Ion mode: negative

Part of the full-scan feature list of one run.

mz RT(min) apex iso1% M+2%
217.868 0.04 8.1e0 - -
103.920 0.07 1.4e1 - -
307.847 0.07 1.1e1 - -
210.945 0.08 6.1e0 - -
161.875 0.08 3.0e0 - -
146.935 0.09 1.7e1 - -
180.897 0.11 8.1e0 - -
165.909 0.12 3.0e0 - -
162.892 0.13 9.1e0 - -
142.942 0.13 4.1e0 - -
151.925 0.13 4.1e0 - -
178.976 0.15 1.1e1 - -
105.937 0.15 3.0e0 - -
100.926 0.16 4.1e0 - -
217.859 0.17 1.0e1 - -
103.917 0.17 9.1e0 - -
118.991 0.18 8.1e0 - -
206.967 0.19 2.0e1 - -
146.882 0.21 4.1e0 - -
180.892 0.22 7.1e0 - -
101.940 0.22 6.1e0 - -
132.866 0.24 5.1e0 - -
134.982 0.25 9.1e0 - -
118.940 0.25 4.1e0 - -
173.875 0.29 1.3e1 - -
162.892 0.30 1.1e1 - -
118.995 0.30 6.1e0 - -
150.911 0.30 5.1e0 - -
165.902 0.30 5.1e0 - -
116.929 0.31 1.8e1 - -
218.869 0.31 7.2e0 - -
145.934 0.33 9.1e0 - -
210.950 0.33 8.1e0 - -
615.672 0.33 3.0e0 - -
130.885 0.36 5.1e0 - -
183.010 0.36 1.9e1 - -
162.981 0.37 1.1e1 - -
229.022 0.39 7.1e0 - -
100.928 0.39 3.0e0 - -
136.860 0.40 3.0e0 - -
